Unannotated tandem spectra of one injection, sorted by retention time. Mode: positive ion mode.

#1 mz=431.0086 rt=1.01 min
63.012=0.04, 147.998=0.04, 158.963=0.25, 180.959=0.05, 188.966=0.06,
215.082=0.04, 226.892=0.04, 226.951=1.00, 227.955=0.04, 228.956=0.04,
252.873=0.05, 294.938=0.18, 311.308=0.05, 312.299=0.06, 318.930=0.05,
322.908=0.05, 333.113=0.05, 347.382=0.06, 362.923=0.04, 373.204=0.05,
399.196=0.05, 403.189=0.05, 415.265=0.06, 416.355=0.04, 428.291=0.05,
429.183=0.04, 429.231=0.06, 429.279=0.05, 429.320=0.12

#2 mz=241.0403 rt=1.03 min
113.965=0.08, 117.920=0.06, 161.136=0.11, 162.926=0.06, 162.947=0.07,
162.973=1.00, 163.976=0.07, 164.968=0.11, 166.969=0.06, 166.990=0.07,
167.121=0.08, 167.956=0.08, 169.965=0.08, 176.975=0.07, 180.985=0.40,
182.979=0.07, 185.964=0.07, 189.985=0.07, 199.942=0.06, 214.931=0.05,
220.972=0.06, 239.137=0.06

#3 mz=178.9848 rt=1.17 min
58.006=0.05, 71.024=0.05, 97.993=0.12, 98.990=0.06, 99.990=0.05,
101.003=1.00, 102.008=0.06, 102.054=0.04, 102.092=0.05, 102.999=0.06,
106.997=0.17, 107.996=0.06, 110.009=0.06, 116.005=0.06, 117.002=0.07,
117.997=0.05, 134.954=0.04, 136.972=0.05, 137.000=0.05, 138.001=0.06,
139.011=0.10, 139.048=0.04, 139.962=0.06, 140.008=0.05, 140.994=0.09,
141.963=0.04, 144.990=0.06, 147.004=0.06, 147.999=0.07, 149.006=0.07,
156.975=0.06, 157.010=0.05, 159.966=0.04, 162.972=0.05, 167.074=0.04,
176.964=0.05

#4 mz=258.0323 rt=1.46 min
49.005=0.04, 109.931=0.06, 118.944=0.05, 122.023=0.06, 132.902=0.05,
132.932=0.04, 134.955=0.31, 135.959=0.05, 136.896=0.05, 136.926=0.04,
150.954=0.05, 152.965=0.09, 154.965=0.06, 164.890=0.05, 164.944=0.06,
169.975=0.05, 176.951=0.05, 177.946=0.09, 178.945=1.00, 179.948=0.13,
179.971=0.07, 180.943=0.04, 180.981=0.05, 181.924=0.05, 196.955=0.20,
197.960=0.10, 198.038=0.08, 198.921=0.07, 200.851=0.06, 211.137=0.05,
212.970=0.06, 217.111=0.07, 219.950=0.05, 234.934=0.05, 256.171=0.05,
256.262=0.11

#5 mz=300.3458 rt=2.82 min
95.089=0.48, 116.963=0.32, 143.103=0.39, 143.961=0.33, 146.004=0.38,
155.028=0.41, 160.050=0.44, 162.972=1.00, 164.991=0.42, 180.987=0.43,
181.143=0.30, 195.114=0.48, 209.145=0.37, 220.929=0.28, 221.951=0.34,
222.019=0.32, 222.179=0.31, 223.004=0.36, 223.937=0.34, 224.090=0.39,
225.104=0.37, 228.969=0.33, 236.989=0.32, 240.988=0.96, 243.121=0.34,
258.055=0.33, 258.247=0.30, 263.233=0.44, 267.122=0.38, 283.181=0.33,
285.226=0.52, 288.046=0.31, 298.221=0.43

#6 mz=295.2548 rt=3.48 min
97.990=0.28, 103.051=0.28, 106.070=0.33, 117.067=0.24, 135.115=0.23,
141.122=0.25, 142.121=0.22, 147.115=0.30, 151.118=0.29, 158.960=0.25,
160.133=1.00, 160.154=0.28, 161.137=0.29, 197.973=0.24, 210.951=0.26,
217.236=0.32, 220.926=0.22, 221.151=0.29, 223.058=0.25, 231.205=0.29,
252.046=0.25, 252.119=0.24, 253.087=0.26, 257.187=0.28, 263.163=0.24,
264.171=0.29, 275.195=0.25, 277.067=0.24, 277.176=0.90, 277.219=0.72,
277.301=0.43, 278.178=0.45, 286.047=0.25, 293.134=0.31, 293.176=0.25,
293.205=0.56

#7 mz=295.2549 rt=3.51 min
108.088=0.08, 111.079=0.08, 119.086=0.09, 135.080=0.08, 135.113=0.08,
141.127=0.09, 142.119=0.10, 148.091=0.08, 151.111=0.10, 160.132=0.23,
161.135=0.09, 177.109=0.09, 177.135=0.11, 179.141=0.08, 189.165=0.08,
211.055=0.08, 215.079=0.08, 220.061=0.08, 235.134=0.08, 239.071=0.11,
239.231=0.09, 257.247=0.10, 263.157=0.14, 264.165=0.17, 264.200=0.08,
267.994=0.09, 275.200=0.15, 276.212=0.08, 277.177=1.00, 277.217=0.20,
277.252=0.10, 278.180=0.39, 278.227=0.08, 279.185=0.14, 293.212=0.26,
293.244=0.37

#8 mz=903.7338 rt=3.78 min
140.985=0.20, 147.979=0.06, 152.985=0.06, 173.011=0.06, 185.016=0.06,
215.117=0.06, 217.095=0.06, 237.084=0.06, 240.975=0.05, 241.105=0.08,
247.098=0.06, 251.134=0.07, 257.133=0.06, 261.148=0.06, 265.151=0.06,
268.114=0.05, 277.110=0.14, 277.168=0.07, 279.126=0.09, 293.111=0.06,
295.124=0.19, 296.129=0.09, 299.135=0.06, 310.146=0.10, 313.130=0.13,
315.156=0.10, 327.147=0.07, 333.164=0.08, 372.064=0.06, 471.235=0.09,
538.573=0.06, 615.339=1.00, 616.338=0.36, 617.345=0.14, 619.335=0.06,
621.350=0.07

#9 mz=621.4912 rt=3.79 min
123.119=0.05, 128.019=0.05, 139.110=0.05, 143.140=0.07, 151.001=0.05,
155.141=0.06, 159.000=0.17, 179.145=0.05, 183.113=0.04, 187.055=0.05,
193.161=0.05, 226.260=0.05, 239.137=0.09, 249.179=0.08, 250.179=0.05,
255.212=0.05, 256.055=0.05, 271.163=0.08, 283.128=0.07, 287.135=0.05,
293.173=0.09, 301.141=0.08, 315.156=0.27, 327.153=0.05, 329.132=0.05,
331.196=0.05, 332.182=0.05, 333.164=1.00, 334.168=0.23, 335.172=0.10,
337.136=0.05, 383.189=0.06, 431.126=0.05, 438.170=0.05, 526.037=0.05,
615.337=0.05

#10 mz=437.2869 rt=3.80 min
111.868=0.96, 120.088=0.72, 123.004=0.77, 138.995=0.82, 140.994=0.79,
153.966=0.67, 162.825=0.89, 185.014=0.81, 211.037=0.61, 241.145=0.84,
242.033=0.65, 304.112=0.61, 312.184=0.91, 333.173=0.72, 417.235=0.77,
435.286=0.91, 437.285=1.00

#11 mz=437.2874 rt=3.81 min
133.119=1.00, 140.984=0.60, 149.131=0.67, 162.983=0.81, 166.990=0.86,
180.137=0.83, 195.121=0.79, 212.090=0.88, 217.151=0.98, 241.105=0.84,
247.978=0.79, 278.117=0.62, 296.088=0.64, 311.134=0.76, 328.057=0.72,
336.085=0.74, 426.068=0.62, 434.289=0.95, 435.254=0.69, 435.318=0.71

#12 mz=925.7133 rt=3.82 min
188.982=0.10, 198.984=0.12, 206.992=0.19, 217.013=0.08, 224.995=0.09,
267.991=0.08, 279.037=0.10, 284.118=0.08, 311.180=0.13, 312.194=0.15,
316.014=0.10, 317.104=0.11, 329.182=0.08, 333.164=0.08, 355.146=0.25,
366.136=0.10, 367.140=0.12, 451.130=0.09, 455.142=0.08, 482.247=0.08,
544.886=0.08, 600.145=0.08, 633.333=0.08, 634.310=0.08, 637.326=0.48,
638.326=0.16, 639.332=0.12, 640.328=0.11, 643.338=0.10, 677.967=0.08,
789.981=0.12, 790.995=0.14, 921.884=0.09, 922.006=1.00, 923.013=0.24,
923.999=0.12

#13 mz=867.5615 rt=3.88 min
141.084=0.04, 159.007=0.05, 267.142=0.04, 290.100=0.07, 305.113=0.05,
307.115=0.06, 308.120=0.04, 309.119=0.05, 355.168=0.05, 361.143=0.04,
369.074=0.05, 399.214=0.04, 424.895=0.04, 437.187=0.08, 438.202=0.08,
445.662=0.05, 449.249=0.05, 453.166=1.00, 453.264=0.06, 454.170=0.14,
455.169=0.13, 456.173=0.05, 459.107=0.04, 459.240=0.04, 465.718=0.05,
469.073=0.04, 480.013=0.04, 508.135=0.06, 538.963=0.05, 576.312=0.05,
577.296=0.05, 643.328=0.09, 749.312=0.04, 815.126=0.05, 818.299=0.04

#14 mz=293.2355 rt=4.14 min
126.979=0.24, 140.109=0.23, 141.113=0.20, 153.083=0.28, 158.079=0.23,
160.131=0.74, 161.136=1.00, 168.945=0.28, 187.114=0.25, 190.087=0.27,
198.961=0.26, 201.179=0.23, 219.046=0.27, 219.175=0.24, 231.047=0.19,
232.932=0.46, 232.959=0.27, 234.983=0.23, 251.238=0.21, 252.928=0.34,
257.154=0.28, 259.198=0.15, 261.144=0.25, 262.207=0.27, 273.222=0.48,
274.219=0.27, 277.059=0.21, 277.221=0.22, 279.871=0.29, 289.804=0.20,
291.137=0.20, 291.193=0.60

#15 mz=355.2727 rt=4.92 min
100.998=0.30, 107.967=0.20, 117.075=0.19, 179.094=0.22, 188.060=0.20,
195.102=0.25, 261.184=0.19, 262.175=0.21, 263.133=0.21, 277.172=0.21,
278.857=0.21, 279.941=0.22, 282.915=0.22, 288.927=0.41, 291.949=0.29,
299.256=0.21, 306.723=0.28, 320.838=0.25, 325.177=1.00, 326.174=0.21,
326.886=0.27, 327.181=0.21, 334.150=0.20, 334.211=0.23, 353.136=0.19,
353.185=0.24, 353.241=0.19, 353.275=0.22

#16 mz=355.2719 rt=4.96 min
149.054=0.49, 177.122=0.57, 179.071=0.66, 180.111=0.58, 233.151=0.65,
249.139=0.56, 260.015=0.66, 261.184=0.66, 264.209=0.56, 268.995=0.68,
276.973=0.47, 279.948=0.69, 293.205=0.49, 325.179=0.92, 326.173=1.00,
331.308=0.48, 353.232=0.51

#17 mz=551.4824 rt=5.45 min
219.144=0.07, 235.139=0.06, 237.151=0.10, 238.152=0.06, 244.048=0.05,
251.130=0.07, 262.987=0.05, 263.132=0.72, 264.134=0.12, 265.144=0.09,
269.144=0.09, 270.154=0.06, 279.109=0.06, 280.194=0.08, 281.144=0.37,
282.146=0.09, 283.159=0.10, 284.148=0.06, 295.158=1.00, 295.198=0.06,
296.162=0.13, 297.160=0.10, 299.153=0.12, 300.156=0.10, 304.167=0.06,
312.813=0.05, 313.017=0.06, 313.169=0.85, 314.172=0.12, 315.175=0.05,
331.182=0.20, 332.180=0.05, 352.068=0.05, 411.389=0.05, 505.373=0.05,
549.861=0.05

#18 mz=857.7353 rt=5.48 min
148.937=0.04, 207.172=0.04, 301.174=1.00, 302.175=0.11, 303.181=0.05,
317.156=0.04, 341.122=0.04, 343.105=0.04, 409.217=0.03, 413.070=0.03,
462.218=0.03, 545.242=0.03, 573.336=0.08, 574.362=0.02, 577.337=0.03,
579.358=0.12, 580.360=0.03, 581.357=0.04, 585.325=0.03, 599.321=0.03,
600.309=0.03, 609.317=0.03, 610.531=0.04, 829.463=0.02

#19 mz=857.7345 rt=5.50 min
279.099=0.03, 301.175=1.00, 302.179=0.18, 303.181=0.03, 335.149=0.02,
361.107=0.04, 383.078=0.03, 392.190=0.02, 413.098=0.03, 452.118=0.02,
461.226=0.03, 463.232=0.03, 496.076=0.02, 535.381=0.03, 541.341=0.03,
573.342=0.05, 574.351=0.03, 575.244=0.02, 575.353=0.03, 576.361=0.02,
579.367=0.07, 580.350=0.05, 580.424=0.03, 599.865=0.04, 602.318=0.03,
623.276=0.02, 686.296=0.02, 806.955=0.03, 829.478=0.03, 852.536=0.02,
854.528=0.03, 855.522=0.02, 855.574=0.03

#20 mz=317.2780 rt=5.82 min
111.080=0.19, 195.093=0.20, 214.913=0.20, 233.081=0.23, 251.209=0.25,
264.089=0.19, 277.016=0.23, 295.020=0.18, 301.173=0.19, 315.115=0.22,
315.156=0.18, 315.186=0.43, 315.222=1.00

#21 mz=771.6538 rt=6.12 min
158.969=0.45, 226.951=1.00, 247.204=0.29, 261.081=0.33, 268.961=0.28,
293.910=0.36, 315.193=0.28, 344.984=0.30, 359.186=0.31, 362.228=0.28,
362.266=0.38, 362.926=0.72, 430.258=0.30, 430.907=0.68, 434.292=0.31,
441.303=0.29, 486.125=0.27, 498.914=0.34, 507.276=0.28, 566.924=0.28,
634.890=0.30, 638.173=0.30, 662.313=0.30, 674.236=0.31, 679.309=0.30,
679.731=0.30, 683.761=0.43, 702.889=0.34, 707.930=0.52, 718.521=0.34,
721.805=0.41, 729.948=0.35, 737.320=0.31, 767.538=0.34, 768.547=0.39,
769.437=0.28

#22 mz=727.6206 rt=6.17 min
262.945=0.64, 270.968=1.00, 278.900=0.66, 309.181=0.68, 325.068=0.63,
362.254=0.73, 368.896=0.70, 421.217=0.66, 427.262=0.66, 434.814=0.82,
471.249=0.66, 482.796=0.68, 483.036=0.82, 505.896=0.64, 524.845=0.68,
535.846=0.82, 541.828=0.64, 555.310=0.89, 577.074=0.63, 590.897=0.84,
596.832=0.89, 601.328=0.80, 602.392=0.87, 611.893=0.68, 637.765=0.79,
640.761=0.48, 643.345=0.66, 658.242=0.86, 674.411=0.63, 682.340=0.86,
685.483=0.75, 700.358=0.64, 707.486=0.55, 708.321=0.64, 723.511=0.68,
725.835=0.89

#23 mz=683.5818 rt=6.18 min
132.992=0.75, 171.065=0.86, 243.113=0.67, 249.160=0.74, 294.319=0.72,
301.165=0.56, 302.154=0.98, 354.097=0.65, 362.932=0.67, 409.269=0.67,
436.874=0.98, 443.101=0.68, 571.799=0.79, 588.284=0.63, 597.308=0.67,
597.367=1.00, 601.191=0.68, 638.851=0.72, 679.469=0.70, 681.452=0.84

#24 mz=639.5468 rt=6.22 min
140.071=0.57, 158.961=0.44, 208.911=0.55, 219.063=0.62, 227.099=0.46,
276.096=0.49, 293.859=0.52, 297.029=0.46, 297.932=0.46, 300.924=0.46,
301.140=0.45, 302.151=0.54, 326.170=0.61, 327.847=0.56, 335.124=0.76,
359.246=0.42, 361.195=0.37, 361.236=0.50, 362.197=0.46, 362.234=0.48,
362.258=1.00, 362.308=0.61, 363.107=0.46, 363.190=0.54, 369.921=0.44,
381.135=0.52, 429.821=0.44, 430.774=0.48, 435.171=0.49, 440.843=0.48,
499.939=0.50, 502.889=0.43, 512.164=0.49, 529.917=0.42, 553.290=0.87,
567.317=0.74

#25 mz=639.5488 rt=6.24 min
145.014=0.51, 149.024=0.54, 164.104=0.50, 226.954=0.83, 262.100=0.57,
290.912=0.51, 301.136=1.00, 302.132=0.48, 322.890=0.54, 332.829=0.54,
339.172=0.50, 354.022=0.57, 354.865=0.48, 356.914=0.99, 358.159=0.49,
361.229=0.48, 363.251=0.48, 365.133=0.51, 366.138=0.48, 372.934=0.68,
375.199=0.58, 404.976=0.46, 422.933=0.50, 427.167=0.54, 450.748=0.51,
472.731=0.45, 484.817=0.43, 522.981=0.45, 524.825=0.55, 538.220=0.48,
546.366=0.45, 554.278=0.45, 595.835=0.50, 615.086=0.50, 620.412=0.56,
637.412=0.50

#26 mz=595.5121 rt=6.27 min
98.030=0.47, 128.947=0.40, 147.995=0.40, 200.096=0.44, 226.946=0.91,
239.093=0.46, 243.119=0.43, 279.194=0.43, 281.029=0.44, 281.193=0.45,
295.145=0.38, 301.133=0.40, 310.171=0.47, 317.118=1.00, 319.114=0.43,
321.150=0.45, 321.175=0.50, 322.232=0.39, 327.799=0.37, 329.910=0.41,
339.029=0.39, 347.166=0.53, 353.269=0.44, 391.204=0.44, 408.238=0.40,
450.177=0.36, 457.097=0.41, 471.300=0.35, 483.280=0.52, 508.866=0.43,
525.176=0.47, 525.290=0.38, 526.832=0.37, 585.255=0.43, 592.446=0.34,
593.864=0.42

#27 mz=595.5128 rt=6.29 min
155.098=0.37, 218.106=0.40, 232.928=0.34, 243.122=0.38, 269.156=0.41,
271.944=0.39, 301.151=0.38, 313.244=0.34, 315.145=0.37, 316.156=0.37,
317.111=1.00, 318.118=0.62, 318.201=0.37, 318.240=0.37, 319.135=0.31,
319.167=0.33, 321.204=0.38, 346.233=0.42, 371.211=0.36, 375.201=0.30,
394.869=0.33, 406.090=0.37, 423.109=0.31, 427.487=0.39, 459.713=0.37,
465.139=0.32, 469.237=0.64, 482.405=0.32, 502.156=0.37, 509.265=0.41,
510.280=0.37, 520.177=0.33, 574.384=0.35, 585.216=0.40, 593.341=0.33,
593.428=0.31

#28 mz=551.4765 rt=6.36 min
156.069=0.67, 171.095=0.72, 175.027=0.93, 186.087=0.61, 188.065=0.67,
199.087=0.74, 246.104=0.74, 268.961=0.63, 271.087=0.98, 274.135=0.70,
287.146=0.68, 301.146=0.72, 303.148=0.67, 385.196=0.93, 386.799=0.77,
409.064=0.68, 414.924=0.82, 418.861=0.67, 418.902=0.79, 425.223=0.81,
446.837=0.77, 465.238=0.84, 466.253=1.00, 471.224=0.77, 483.124=0.86,
487.988=0.63, 492.215=0.70, 527.195=0.77, 549.031=0.68, 549.360=0.65

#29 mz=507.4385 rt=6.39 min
140.083=0.89, 155.079=0.68, 161.027=0.76, 170.092=0.65, 177.110=0.73,
180.027=0.70, 200.102=0.60, 243.120=0.71, 264.930=0.60, 271.158=1.00,
271.784=0.68, 277.065=0.57, 319.193=0.67, 330.941=0.81, 378.315=0.68,
381.181=0.54, 383.198=0.67, 385.161=0.62, 400.843=0.79, 404.869=0.68,
409.792=0.67, 421.217=0.87, 422.472=0.57, 438.181=0.59, 443.105=0.60,
450.187=0.60, 460.036=0.63, 504.836=0.76, 505.127=0.71, 505.337=0.59

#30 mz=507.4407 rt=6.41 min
126.099=0.67, 127.032=0.79, 139.069=0.79, 172.065=0.77, 174.083=0.79,
195.129=0.75, 197.225=0.74, 200.105=0.65, 226.945=0.63, 232.088=0.68,
240.200=0.84, 243.124=0.60, 244.126=0.91, 270.978=0.68, 277.174=0.61,
287.147=0.72, 293.988=0.67, 301.186=1.00, 303.875=0.75, 305.883=0.75,
340.882=0.70, 372.908=0.63, 382.177=0.98, 392.931=0.65, 394.933=0.63,
398.683=0.98, 412.823=0.91, 421.214=0.74, 427.015=0.74, 428.929=0.75,
437.153=0.72, 439.160=0.61, 443.160=0.61, 461.512=0.88, 491.173=0.72,
505.328=0.77

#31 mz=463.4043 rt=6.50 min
156.075=0.80, 187.086=0.63, 191.954=0.94, 199.090=0.65, 212.968=1.00,
215.088=0.58, 226.954=0.68, 232.935=0.85, 243.123=0.63, 247.204=0.55,
272.218=0.68, 284.883=0.55, 295.245=0.77, 327.933=0.97, 339.165=0.60,
365.149=0.72, 377.191=0.40, 393.263=0.65, 395.238=0.58, 399.009=0.75,
419.186=0.58, 420.213=0.72, 442.205=0.55, 447.219=0.55, 453.270=0.57,
460.278=0.63, 461.311=0.58

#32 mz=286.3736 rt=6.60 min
95.084=0.41, 101.001=0.28, 144.107=0.39, 147.113=0.29, 160.992=0.35,
165.082=0.27, 223.247=0.32, 230.959=0.35, 243.175=0.30, 252.197=0.34,
260.948=0.45, 264.930=0.27, 268.289=0.32, 269.111=0.29, 269.303=0.32,
271.109=0.32, 284.334=1.00

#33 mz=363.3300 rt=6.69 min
149.022=0.50, 158.961=0.69, 220.943=0.50, 221.041=0.60, 234.983=0.54,
249.013=0.58, 250.082=0.49, 257.027=0.45, 269.151=0.58, 282.280=0.55,
286.310=0.83, 293.178=0.58, 294.204=0.50, 294.938=0.50, 297.061=0.47,
302.850=0.59, 304.372=0.54, 306.176=0.46, 311.885=0.47, 319.880=0.74,
321.206=0.51, 325.223=0.50, 328.193=0.47, 361.259=1.00

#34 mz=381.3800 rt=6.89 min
137.077=0.87, 143.997=0.90, 177.051=0.85, 206.922=0.81, 207.108=0.67,
209.057=0.81, 223.151=0.90, 255.146=0.79, 272.059=0.79, 277.253=1.00,
279.168=0.77, 302.142=0.73, 302.879=0.87, 311.212=0.90, 315.156=0.77,
340.180=0.92, 359.255=0.71, 362.264=0.92, 366.156=0.71, 379.241=0.52,
379.312=0.98

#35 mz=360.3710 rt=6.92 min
103.051=0.07, 105.068=0.20, 106.070=0.07, 109.102=0.07, 122.101=0.12,
124.881=0.05, 133.984=0.07, 137.135=0.07, 148.072=0.11, 149.074=0.06,
158.963=0.10, 189.168=0.05, 193.124=0.07, 197.135=0.07, 207.177=0.05,
218.154=0.13, 232.160=0.06, 235.134=0.10, 272.128=0.07, 293.223=0.05,
328.263=1.00, 329.064=0.10, 329.265=0.40, 330.267=0.05

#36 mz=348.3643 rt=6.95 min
129.982=0.69, 208.902=1.00, 215.116=0.74, 270.912=1.00, 272.312=0.91,
307.042=0.62, 310.202=0.60, 343.837=0.95, 346.203=0.64

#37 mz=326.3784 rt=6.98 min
69.908=0.04, 114.096=0.04, 123.118=0.03, 133.106=0.03, 137.135=0.03,
142.123=0.05, 143.144=0.04, 156.138=0.04, 156.163=0.05, 170.147=0.03,
182.146=0.07, 184.172=0.06, 186.175=0.04, 187.170=0.04, 196.164=0.03,
212.196=0.03, 226.217=0.03, 243.898=0.04, 250.930=0.03, 251.094=0.03,
254.933=0.03, 266.080=0.05, 269.179=0.04, 283.278=0.04, 284.922=0.04,
285.283=0.08, 286.284=0.03, 294.279=1.00, 295.282=0.23, 295.326=0.05,
296.287=0.05, 326.374=0.06

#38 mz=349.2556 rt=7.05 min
91.060=1.00, 129.986=0.84, 151.092=0.74, 158.960=0.88, 160.154=0.96,
190.871=0.72, 204.846=0.65, 212.863=0.79, 225.923=0.75, 226.974=0.75,
232.924=0.67, 239.166=0.68, 245.928=0.65, 265.933=0.61, 270.100=0.82,
281.887=0.72, 289.751=0.91, 293.121=0.95, 297.182=0.74, 331.247=0.65,
345.299=0.61, 347.131=0.70, 347.247=0.75, 349.253=0.79

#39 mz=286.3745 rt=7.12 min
97.988=0.28, 116.107=0.30, 129.001=0.26, 139.113=0.25, 250.190=0.28,
284.292=0.34, 284.331=1.00

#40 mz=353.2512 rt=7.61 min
68.897=0.08, 113.083=0.09, 121.103=0.10, 134.998=0.08, 138.996=0.10,
147.872=0.10, 171.005=0.35, 171.043=0.07, 177.131=0.09, 189.016=0.78,
189.108=0.07, 190.024=0.09, 209.130=0.09, 220.937=0.08, 250.934=0.08,
267.917=0.07, 271.094=1.00, 271.145=0.10, 272.096=0.16, 273.106=0.09,
287.096=0.07, 296.295=0.07, 313.291=0.15, 350.184=0.09, 351.194=0.06,
351.299=0.09

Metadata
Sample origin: Cyanobacteria
Instrument: maXis
Preparation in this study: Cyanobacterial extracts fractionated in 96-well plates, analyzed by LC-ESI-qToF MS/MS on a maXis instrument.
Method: LC-ESI-qToF MS/MS, maXis
Study: Cyanobacteria
